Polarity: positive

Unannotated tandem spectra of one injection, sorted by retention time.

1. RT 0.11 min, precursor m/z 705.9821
mass/charge | intensity
----- | -----
582.0125 | 0.035
602.0259 | 0.081
622.0408 | 0.084
644.0085 | 1.000
645.0141 | 0.146
705.9822 | 0.197

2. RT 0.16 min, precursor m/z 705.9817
mass/charge | intensity
----- | -----
602.0245 | 0.137
644.0123 | 1.000
645.0194 | 0.165
685.9684 | 0.049
705.9799 | 0.204

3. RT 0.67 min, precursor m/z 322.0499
mass/charge | intensity
----- | -----
125.0722 | 0.087
141.9947 | 0.059
153.9762 | 0.055
155.9736 | 0.403
163.0863 | 0.200
167.9762 | 0.053
169.9896 | 0.065
173.9844 | 0.115
184.0075 | 0.064
191.0821 | 0.551
195.1122 | 0.112
226.0161 | 0.061
235.0157 | 0.618
236.0200 | 0.059
247.0397 | 0.119
253.0265 | 0.237
263.0141 | 0.068
265.0496 | 0.216
267.0050 | 0.132
271.0356 | 0.073
279.0226 | 0.073
281.0224 | 1.000
282.0260 | 0.063
283.0594 | 0.092
295.0030 | 0.084
299.0332 | 0.275
301.0651 | 0.067
320.1432 | 0.082

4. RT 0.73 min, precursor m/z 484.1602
mass/charge | intensity
----- | -----
128.0024 | 0.145
146.0134 | 0.098
155.9958 | 0.067
164.0231 | 0.078
195.1122 | 0.134
200.0612 | 0.230
210.0456 | 0.065
218.0713 | 0.143
228.0546 | 0.146
236.0794 | 0.058
238.1186 | 0.469
239.1216 | 0.080
240.0551 | 0.089
242.1001 | 0.094
258.0658 | 1.000
259.0660 | 0.092
264.0801 | 0.166
265.0806 | 0.042
276.0744 | 0.991
277.0780 | 0.103
277.1255 | 0.116
294.0873 | 0.127
336.0867 | 0.066
339.0846 | 0.048
354.0987 | 0.051
418.1283 | 0.230
466.1510 | 0.410
467.1520 | 0.093

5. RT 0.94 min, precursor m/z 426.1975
mass/charge | intensity
----- | -----
131.0008 | 0.049
134.0709 | 0.159
136.0864 | 0.035
180.0774 | 1.000
181.0802 | 0.122
277.1264 | 0.042
313.1995 | 0.037

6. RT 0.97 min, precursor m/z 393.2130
mass/charge | intensity
----- | -----
96.0768 | 0.041
134.0711 | 0.028
140.0683 | 1.000
141.0708 | 0.045
209.1275 | 0.135
235.1205 | 0.027
277.1290 | 0.030
311.1597 | 0.024
329.1743 | 0.058

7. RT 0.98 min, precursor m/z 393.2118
mass/charge | intensity
----- | -----
96.0796 | 0.056
134.0699 | 0.034
140.0688 | 1.000
141.0710 | 0.062
209.1271 | 0.232
277.1302 | 0.040
308.0801 | 0.034
310.1960 | 0.027
329.1739 | 0.033

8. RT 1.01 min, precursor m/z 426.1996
mass/charge | intensity
----- | -----
134.0694 | 0.163
180.0778 | 1.000
181.0776 | 0.160
423.1809 | 0.066

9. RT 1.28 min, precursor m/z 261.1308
mass/charge | intensity
----- | -----
84.9606 | 0.033
86.0966 | 0.028
88.0219 | 0.033
98.9750 | 0.033
112.9914 | 0.024
131.0025 | 0.204
134.0270 | 0.022
144.9745 | 0.021
149.0135 | 0.048
167.0239 | 0.020
261.1309 | 1.000

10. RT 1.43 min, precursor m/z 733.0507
mass/charge | intensity
----- | -----
115.0365 | 0.142
131.0026 | 0.475
377.0165 | 0.417
602.0225 | 0.084
622.0297 | 0.854
623.0400 | 0.086
644.0101 | 1.000
645.0140 | 0.087

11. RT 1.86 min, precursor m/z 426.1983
mass/charge | intensity
----- | -----
134.0716 | 0.121
180.0768 | 1.000
181.0797 | 0.105
293.1621 | 0.054

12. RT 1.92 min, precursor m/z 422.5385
mass/charge | intensity
----- | -----
131.0012 | 0.251
134.0697 | 0.101
134.9930 | 0.040
180.0773 | 1.000
181.0774 | 0.107
223.1421 | 0.060
299.0740 | 0.045
339.1978 | 0.042

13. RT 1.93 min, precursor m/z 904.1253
mass/charge | intensity
----- | -----
283.1062 | 0.487
284.1113 | 0.099
622.0372 | 0.033
644.0098 | 1.000
645.0142 | 0.286
646.0135 | 0.045

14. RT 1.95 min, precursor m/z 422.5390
mass/charge | intensity
----- | -----
131.0022 | 0.263
134.0714 | 0.038
149.0119 | 0.069
180.0763 | 1.000
181.0745 | 0.058
223.1427 | 0.300
331.2162 | 0.056
379.0260 | 0.042

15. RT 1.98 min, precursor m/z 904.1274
mass/charge | intensity
----- | -----
283.1059 | 0.318
284.1056 | 0.041
644.0089 | 1.000
645.0118 | 0.140
646.0089 | 0.029

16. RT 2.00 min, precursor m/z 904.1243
mass/charge | intensity
----- | -----
283.1062 | 0.285
284.1120 | 0.066
622.0184 | 0.064
644.0106 | 1.000
644.0864 | 0.024
645.0183 | 0.138

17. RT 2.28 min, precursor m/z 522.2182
mass/charge | intensity
----- | -----
116.0691 | 0.032
126.0549 | 0.034
134.0717 | 0.052
135.0531 | 0.032
138.0539 | 0.034
183.1479 | 0.031
229.1531 | 0.049
237.1204 | 0.032
267.1099 | 0.066
277.0936 | 0.036
280.0906 | 0.033
308.0873 | 0.072
326.0988 | 0.114
349.1462 | 0.034
379.1587 | 0.143
381.1380 | 0.053
390.2162 | 0.109
391.2133 | 0.036
395.1557 | 0.036
407.1603 | 0.054
425.1653 | 0.185
426.1642 | 0.038
478.1917 | 0.092
492.2029 | 0.063
493.2103 | 0.040
494.2202 | 0.041
504.2020 | 0.032
522.2172 | 1.000

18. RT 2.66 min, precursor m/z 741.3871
mass/charge | intensity
----- | -----
133.0854 | 0.007
741.3870 | 1.000

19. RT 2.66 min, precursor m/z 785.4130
mass/charge | intensity
----- | -----
785.4133 | 1.000

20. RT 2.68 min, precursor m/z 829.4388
mass/charge | intensity
----- | -----
829.4388 | 1.000

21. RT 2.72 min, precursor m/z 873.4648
mass/charge | intensity
----- | -----
89.0592 | 0.006
133.0859 | 0.014
177.1113 | 0.007
373.1848 | 0.006
873.4643 | 1.000

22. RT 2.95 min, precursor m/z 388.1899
mass/charge | intensity
----- | -----
129.0709 | 0.029
130.0666 | 0.248
131.0700 | 0.023
144.0828 | 0.022
145.1025 | 0.026
146.0605 | 0.065
156.0818 | 0.179
157.0852 | 0.027
157.1025 | 0.034
159.0944 | 0.035
159.1175 | 0.032
168.0833 | 0.051
169.1035 | 0.024
171.1167 | 0.022
183.0934 | 0.357
184.0773 | 1.000
185.0805 | 0.143
185.1083 | 0.028
188.0726 | 0.071
197.1341 | 0.025
211.0885 | 0.037
211.1492 | 0.026
229.0995 | 0.473
230.1024 | 0.065
240.0680 | 0.028
353.2515 | 0.081
354.2536 | 0.023
371.2610 | 0.033

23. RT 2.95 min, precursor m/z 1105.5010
mass/charge | intensity
----- | -----
85.0287 | 0.049
97.0294 | 0.046
127.0404 | 0.166
133.0874 | 0.038
145.0509 | 0.256
147.1176 | 0.033
163.0618 | 0.086
175.1131 | 0.021
193.1243 | 0.210
194.1276 | 0.030
211.1350 | 0.255
212.1378 | 0.039
229.1458 | 0.164
230.1479 | 0.021
337.1669 | 0.024
355.1768 | 0.052
373.1892 | 1.000
374.1928 | 0.199
375.1945 | 0.045
575.2336 | 0.023

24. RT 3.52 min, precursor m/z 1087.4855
mass/charge | intensity
----- | -----
85.0302 | 0.080
97.0279 | 0.046
127.0400 | 0.208
138.0557 | 0.040
145.0501 | 0.253
151.0404 | 0.044
163.0605 | 0.067
165.1263 | 0.050
175.1100 | 0.043
193.1235 | 0.304
194.1264 | 0.054
204.0868 | 0.040
211.1344 | 0.370
212.1370 | 0.027
229.1444 | 0.195
230.1462 | 0.036
273.1075 | 0.039
274.0929 | 0.034
337.1666 | 0.048
355.1761 | 0.095
366.1442 | 0.029
373.1882 | 1.000
374.1941 | 0.243
375.1918 | 0.035
429.2581 | 0.027
451.2482 | 0.045
679.3877 | 0.035
749.2202 | 0.039

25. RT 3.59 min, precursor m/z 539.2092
mass/charge | intensity
----- | -----
137.0605 | 0.697
138.0640 | 0.070
151.0399 | 1.000
163.0758 | 0.059
175.0765 | 0.290
187.0759 | 0.116
191.0716 | 0.510
192.0751 | 0.065
201.0921 | 0.120
291.1052 | 0.062
303.1043 | 0.112
307.0971 | 0.135
313.0869 | 0.071
315.1021 | 0.085
317.1186 | 0.358
318.1249 | 0.101
321.1143 | 0.399
322.1168 | 0.092
333.1142 | 0.280
334.1183 | 0.067
335.1306 | 0.221
336.1328 | 0.061
345.1136 | 0.064
347.1302 | 0.295
348.1338 | 0.085
349.1461 | 0.180
359.1302 | 0.144
521.1981 | 0.063

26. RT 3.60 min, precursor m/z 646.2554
mass/charge | intensity
----- | -----
137.0605 | 0.192
175.0765 | 0.074
187.0765 | 0.152
201.0918 | 0.157
265.0877 | 0.062
277.0879 | 0.036
291.1033 | 0.051
297.1140 | 1.000
298.1169 | 0.198
299.1270 | 0.078
303.1033 | 0.052
307.0992 | 0.045
309.1132 | 0.040
317.1185 | 0.047
321.1140 | 0.140
322.1172 | 0.039
323.1296 | 0.047
333.1138 | 0.122
335.1300 | 0.209
336.1332 | 0.042
347.1293 | 0.068
349.1447 | 0.050
457.1658 | 0.029
469.1679 | 0.026
495.1848 | 0.028
507.1825 | 0.039
521.1973 | 0.066
522.2022 | 0.025

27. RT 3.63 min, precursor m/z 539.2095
mass/charge | intensity
----- | -----
137.0602 | 0.398
151.0398 | 1.000
152.0429 | 0.038
163.0760 | 0.039
175.0764 | 0.147
187.0761 | 0.067
191.0713 | 0.331
201.0913 | 0.067
213.1259 | 0.091
303.1044 | 0.058
307.0985 | 0.067
313.0859 | 0.038
315.1036 | 0.048
317.1191 | 0.186
318.1243 | 0.058
321.1137 | 0.237
322.1187 | 0.051
327.1022 | 0.035
333.1140 | 0.146
334.1210 | 0.048
335.1303 | 0.124
336.1331 | 0.040
345.1147 | 0.041
346.1194 | 0.036
347.1294 | 0.166
348.1318 | 0.053
349.1450 | 0.108
359.1306 | 0.129

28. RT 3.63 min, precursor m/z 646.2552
mass/charge | intensity
----- | -----
137.0606 | 0.180
151.0764 | 0.028
175.0761 | 0.063
187.0760 | 0.140
201.0922 | 0.156
265.0876 | 0.055
277.0879 | 0.035
291.1032 | 0.048
297.1140 | 1.000
298.1177 | 0.192
299.1263 | 0.063
303.1035 | 0.048
307.0988 | 0.049
309.1134 | 0.047
317.1190 | 0.047
321.1149 | 0.136
322.1181 | 0.030
323.1292 | 0.046
333.1139 | 0.107
334.1194 | 0.026
335.1300 | 0.183
336.1323 | 0.046
347.1295 | 0.069
349.1448 | 0.050
443.1523 | 0.032
495.1814 | 0.027
507.1834 | 0.031
521.1992 | 0.059

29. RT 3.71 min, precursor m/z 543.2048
mass/charge | intensity
----- | -----
137.0602 | 0.139
149.1346 | 0.059
151.0398 | 1.000
152.0427 | 0.149
175.0759 | 0.129
176.0795 | 0.097
185.1351 | 0.080
191.0720 | 0.164
192.0746 | 0.107
218.9819 | 0.068
277.0005 | 0.148
279.0036 | 0.236
280.9987 | 0.171
289.0001 | 0.060
301.0064 | 0.099
317.1163 | 0.063
318.1228 | 0.170
321.1150 | 0.125
322.1178 | 0.205
334.1161 | 0.100
334.1773 | 0.137
335.1310 | 0.073
336.1331 | 0.085
348.1331 | 0.085
349.1460 | 0.091
359.1350 | 0.072
417.1364 | 0.234
541.1849 | 0.137

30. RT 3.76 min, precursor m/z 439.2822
mass/charge | intensity
----- | -----
70.0667 | 0.105
85.0303 | 0.046
86.0978 | 0.241
109.1012 | 0.041
116.0708 | 1.000
117.0735 | 0.056
129.0536 | 0.046
133.0999 | 0.053
147.1197 | 0.221
151.0384 | 0.046
151.0742 | 0.059
159.1173 | 0.049
162.1112 | 0.056
165.0904 | 0.042
173.1318 | 0.065
175.1111 | 0.039
187.1465 | 0.078
193.1248 | 0.156
194.1267 | 0.054
201.1657 | 0.038
210.1517 | 0.073
211.1293 | 0.038
212.1273 | 0.042
278.2120 | 0.152
296.2238 | 0.074
324.2200 | 0.045
437.2212 | 0.048
437.3389 | 0.067

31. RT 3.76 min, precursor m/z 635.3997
mass/charge | intensity
----- | -----
89.0604 | 0.032
133.0836 | 0.041
136.9246 | 0.048
151.0387 | 0.113
155.0696 | 0.033
213.1231 | 0.078
237.1501 | 0.032
259.0979 | 0.041
321.1162 | 0.040
345.1448 | 0.224
346.1487 | 0.039
364.1067 | 0.030
393.2114 | 0.115
394.2137 | 0.036
411.2222 | 0.075
429.2338 | 0.040
491.1745 | 0.047
493.1933 | 0.034
498.1769 | 0.041
509.1845 | 0.052
632.0106 | 0.069
632.3471 | 0.118
632.6788 | 0.047
633.2784 | 0.042
633.3596 | 0.055
633.4467 | 0.033
633.8431 | 0.039
635.4017 | 1.000

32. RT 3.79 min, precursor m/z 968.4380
mass/charge | intensity
----- | -----
147.0451 | 0.051
151.0402 | 0.052
297.1156 | 0.025
396.1832 | 0.153
397.1861 | 0.038
410.1980 | 0.028
465.2415 | 0.069
466.2423 | 0.025
467.2560 | 0.024
613.2942 | 0.049
614.3022 | 0.032
670.3557 | 0.044
820.3835 | 0.072
821.3860 | 0.035
822.3994 | 1.000
823.4034 | 0.502
824.4076 | 0.165
966.4168 | 0.020
968.4380 | 0.166

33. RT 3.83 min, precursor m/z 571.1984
mass/charge | intensity
----- | -----
131.0508 | 0.071
137.0606 | 0.681
151.0402 | 1.000
152.0427 | 0.076
175.0396 | 0.192
189.0913 | 0.050
199.0773 | 0.096
219.0675 | 0.056
265.0894 | 0.068
319.0956 | 0.053
337.1077 | 0.102
338.1147 | 0.054
341.1167 | 0.069
362.1169 | 0.207
363.1224 | 0.056
364.1313 | 0.084
388.1327 | 0.092
389.1392 | 0.100
390.1486 | 0.128
391.1536 | 0.054
401.1380 | 0.099
432.1229 | 0.065
447.1449 | 0.054
497.1950 | 0.055
525.1923 | 0.184
526.1951 | 0.086
569.1832 | 0.101
571.1930 | 0.186

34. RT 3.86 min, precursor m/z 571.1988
mass/charge | intensity
----- | -----
116.0694 | 0.193
137.0605 | 0.609
151.0396 | 1.000
162.1154 | 0.120
164.9203 | 0.120
175.0390 | 0.154
199.0762 | 0.084
213.1254 | 0.906
214.1267 | 0.116
245.0469 | 0.100
259.0950 | 0.100
284.1374 | 0.099
293.0801 | 0.078
337.1113 | 0.081
362.1153 | 0.357
363.1230 | 0.114
388.1321 | 0.254
389.1442 | 0.116
390.1443 | 0.133
401.1419 | 0.118
432.1266 | 0.099
455.3189 | 0.093
470.2465 | 0.089
525.1893 | 0.163
569.1846 | 0.151
569.2455 | 0.124
569.3275 | 0.105
571.1933 | 0.130

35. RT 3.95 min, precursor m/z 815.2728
mass/charge | intensity
----- | -----
125.0589 | 0.039
137.0615 | 0.049
151.0398 | 1.000
152.0460 | 0.085
153.0553 | 0.611
154.0573 | 0.040
259.0976 | 0.065
260.1034 | 0.041
301.1121 | 0.096
311.0921 | 0.139
325.1079 | 0.049
327.0863 | 0.142
339.1255 | 0.040
351.1198 | 0.047
362.1159 | 0.095
497.1620 | 0.414
498.1651 | 0.172
499.1744 | 0.125
510.1611 | 0.057
511.1787 | 0.115
526.1719 | 0.040
538.1639 | 0.097
539.1721 | 0.096
662.2154 | 0.251
663.2192 | 0.188
664.2267 | 0.082
665.2428 | 0.051
813.4698 | 0.043

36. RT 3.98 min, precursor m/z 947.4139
mass/charge | intensity
----- | -----
138.0603 | 0.020
151.0408 | 0.041
177.1133 | 0.019
320.2020 | 0.019
366.1375 | 0.033
413.2705 | 0.044
415.3224 | 0.020
457.3263 | 0.059
461.2650 | 0.053
462.3499 | 0.031
533.2145 | 0.024
557.2317 | 0.035
575.2337 | 0.056
576.2357 | 0.046
592.2944 | 0.021
737.2758 | 0.027
767.3583 | 0.047
887.4055 | 0.023
945.5480 | 0.028
947.4111 | 1.000

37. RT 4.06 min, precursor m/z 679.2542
mass/charge | intensity
----- | -----
137.0604 | 0.320
151.0393 | 1.000
152.0438 | 0.115
162.1137 | 0.088
163.0771 | 0.072
175.0744 | 0.077
265.0871 | 0.096
293.0831 | 0.238
297.1135 | 0.108
307.0967 | 0.103
319.0997 | 0.157
323.1294 | 0.108
325.1096 | 0.239
326.1153 | 0.124
327.1229 | 0.069
339.1248 | 0.165
351.1236 | 0.184
362.1161 | 0.071
363.1221 | 0.068
364.1342 | 0.071
375.1242 | 0.068
437.1946 | 0.328
438.1999 | 0.064
499.1719 | 0.094
526.2034 | 0.160
527.2024 | 0.130
676.2321 | 0.087
677.2410 | 0.258

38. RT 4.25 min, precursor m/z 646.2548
mass/charge | intensity
----- | -----
137.0600 | 0.252
151.0755 | 0.050
175.0767 | 0.074
187.0763 | 0.281
188.0807 | 0.056
201.0917 | 0.350
213.0919 | 0.049
265.0859 | 0.034
277.0912 | 0.048
291.1028 | 0.041
297.1135 | 1.000
298.1158 | 0.149
299.1243 | 0.096
303.1007 | 0.068
307.0984 | 0.070
309.1157 | 0.057
317.1151 | 0.041
321.1159 | 0.135
323.1287 | 0.058
333.1134 | 0.223
334.1184 | 0.043
335.1279 | 0.160
336.1328 | 0.040
347.1287 | 0.153
507.1802 | 0.052
521.1961 | 0.117
522.2045 | 0.034
644.0146 | 0.048

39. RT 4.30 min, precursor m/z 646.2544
mass/charge | intensity
----- | -----
137.0603 | 0.493
151.0761 | 0.106
175.0746 | 0.248
177.0918 | 0.105
187.0750 | 0.992
188.0782 | 0.094
201.0925 | 1.000
202.0967 | 0.090
213.0920 | 0.094
277.0819 | 0.080
291.0977 | 0.121
297.1143 | 0.685
298.1151 | 0.109
299.1293 | 0.354
307.0956 | 0.092
309.1101 | 0.090
321.1099 | 0.379
322.1178 | 0.095
323.1266 | 0.127
333.1135 | 0.513
335.1309 | 0.167
345.1118 | 0.135
347.1298 | 0.394
348.1343 | 0.094
443.1486 | 0.156
489.1745 | 0.101
521.2007 | 0.317
644.0092 | 0.195

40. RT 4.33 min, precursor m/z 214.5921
mass/charge | intensity
----- | -----
90.9023 | 0.045
122.0380 | 0.071
123.0446 | 0.276
133.9300 | 0.046
135.1183 | 0.034
137.0605 | 1.000
138.0658 | 0.078
160.9918 | 0.291
161.0949 | 0.038
163.0066 | 0.037
179.0011 | 0.098
180.0075 | 0.034
194.9748 | 0.070
197.0141 | 0.059
203.0849 | 0.057
208.9523 | 0.047
209.9625 | 0.143

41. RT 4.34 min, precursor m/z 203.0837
mass/charge | intensity
----- | -----
77.0401 | 0.030
94.0422 | 0.024
105.0337 | 0.048
122.0358 | 0.057
123.0443 | 0.543
124.0475 | 0.042
133.9685 | 0.021
137.0602 | 0.504
138.0670 | 0.064
145.0662 | 0.044
145.1038 | 0.026
146.0685 | 0.025
147.9846 | 0.058
151.0219 | 0.025
151.0737 | 0.023
160.9911 | 1.000
161.9973 | 0.100
168.0407 | 0.024
179.0018 | 0.424
180.0081 | 0.029
181.0155 | 0.028
197.0134 | 0.209

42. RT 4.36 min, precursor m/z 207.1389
mass/charge | intensity
----- | -----
77.0388 | 0.032
94.0426 | 0.062
105.0363 | 0.066
122.0367 | 0.098
123.0446 | 0.948
124.0495 | 0.097
132.9959 | 0.030
133.0656 | 0.103
137.0598 | 0.622
138.0663 | 0.074
145.0658 | 0.050
147.1162 | 0.037
147.9828 | 0.058
160.9916 | 1.000
161.9942 | 0.139
163.0085 | 0.036
165.9960 | 0.045
175.1115 | 0.048
177.9896 | 0.032
179.0014 | 0.575
180.0072 | 0.093
181.0176 | 0.037
184.0014 | 0.076
197.0135 | 0.284
198.0168 | 0.052

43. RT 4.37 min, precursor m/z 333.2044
mass/charge | intensity
----- | -----
105.0710 | 0.037
106.0748 | 0.050
107.0510 | 0.059
122.0377 | 0.111
131.0876 | 0.038
133.0652 | 0.315
137.0608 | 1.000
138.0635 | 0.191
151.0762 | 0.105
160.0912 | 0.040
175.1129 | 0.217
187.0781 | 0.040
333.2021 | 0.065

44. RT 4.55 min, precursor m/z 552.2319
mass/charge | intensity
----- | -----
136.9210 | 0.035
151.0411 | 0.044
161.1331 | 0.049
163.1475 | 0.053
175.1491 | 0.058
189.1658 | 0.037
201.1646 | 0.066
216.0629 | 0.087
254.9865 | 0.032
313.1528 | 0.036
395.2281 | 0.824
396.2311 | 0.213
413.2370 | 0.809
414.2408 | 0.215
431.2504 | 0.258
432.2504 | 0.059
449.2560 | 0.043
464.3106 | 0.032
493.1936 | 1.000
494.1954 | 0.262
495.1987 | 0.092
511.2038 | 0.721
512.2070 | 0.172
513.2086 | 0.059
529.2145 | 0.328
530.2170 | 0.102
531.2114 | 0.044
549.2977 | 0.037

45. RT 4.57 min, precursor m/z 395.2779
mass/charge | intensity
----- | -----
107.0864 | 0.041
110.0726 | 0.137
156.0773 | 0.163
159.1182 | 0.036
175.1530 | 0.039
393.2032 | 0.044
395.2773 | 1.000

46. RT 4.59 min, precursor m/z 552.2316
mass/charge | intensity
----- | -----
149.1314 | 0.026
161.1333 | 0.047
163.1490 | 0.048
175.1478 | 0.063
201.1643 | 0.070
215.1797 | 0.036
236.9751 | 0.029
251.0978 | 0.032
254.9849 | 0.027
331.0542 | 0.029
349.0641 | 0.048
395.2272 | 0.925
396.2292 | 0.214
413.2385 | 0.759
414.2413 | 0.222
415.2432 | 0.040
431.2484 | 0.252
432.2535 | 0.085
449.2565 | 0.037
493.1934 | 1.000
494.1968 | 0.293
495.1964 | 0.104
511.2041 | 0.736
512.2097 | 0.183
513.2042 | 0.074
529.2139 | 0.280
530.2175 | 0.066
531.2140 | 0.041

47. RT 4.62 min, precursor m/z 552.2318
mass/charge | intensity
----- | -----
121.1010 | 0.022
136.9232 | 0.026
149.1314 | 0.033
161.1345 | 0.038
163.1473 | 0.052
175.1497 | 0.048
201.1655 | 0.060
215.1780 | 0.029
236.9743 | 0.022
254.9879 | 0.024
331.0532 | 0.034
395.2276 | 0.816
396.2307 | 0.250
411.1162 | 0.030
413.2373 | 0.723
414.2412 | 0.199
415.2389 | 0.033
431.2488 | 0.192
432.2534 | 0.065
493.1946 | 1.000
494.1961 | 0.293
495.1964 | 0.086
511.2052 | 0.709
512.2090 | 0.206
513.2115 | 0.060
529.2147 | 0.277
530.2184 | 0.081
531.2211 | 0.040

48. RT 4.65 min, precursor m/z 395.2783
mass/charge | intensity
----- | -----
85.0295 | 0.053
93.0699 | 0.018
95.0829 | 0.018
137.0609 | 0.017
335.2213 | 0.017
379.3152 | 0.035
393.2441 | 0.022
393.3591 | 0.020
395.2788 | 1.000

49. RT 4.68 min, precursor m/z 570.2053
mass/charge | intensity
----- | -----
251.0562 | 0.041
408.1732 | 0.031
409.1826 | 0.110
410.1951 | 0.095
411.1972 | 1.000
412.2010 | 0.252
413.2004 | 0.452
414.1990 | 0.106
415.1966 | 0.129
416.1952 | 0.049
429.2072 | 0.300
430.2082 | 0.097
431.2078 | 0.271
432.2112 | 0.095
433.2107 | 0.099
447.2177 | 0.053
449.2234 | 0.096
509.1655 | 0.103
510.1670 | 0.053
511.1659 | 0.035
511.2000 | 0.035
527.1788 | 0.074
529.1771 | 0.177
530.1830 | 0.061
531.1755 | 0.044
545.1886 | 0.053
547.1889 | 0.093
549.1841 | 0.041

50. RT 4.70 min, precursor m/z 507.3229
mass/charge | intensity
----- | -----
382.2376 | 0.044
383.2464 | 1.000
384.2504 | 0.305
385.2541 | 0.040
507.3218 | 0.155

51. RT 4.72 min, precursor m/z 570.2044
mass/charge | intensity
----- | -----
251.0559 | 0.080
363.1898 | 0.045
408.1776 | 0.048
409.1825 | 0.133
410.1882 | 0.087
411.1985 | 1.000
412.2051 | 0.301
413.1991 | 0.352
414.2023 | 0.108
415.1942 | 0.159
427.1861 | 0.045
429.2051 | 0.282
430.2114 | 0.066
431.2114 | 0.273
432.2134 | 0.062
433.2064 | 0.086
449.2141 | 0.052
493.1970 | 0.051
509.1652 | 0.147
511.1691 | 0.060
511.2066 | 0.044
527.1736 | 0.068
529.1727 | 0.154
530.1858 | 0.051
531.1704 | 0.069
533.1907 | 0.046
547.1893 | 0.115
549.1822 | 0.042
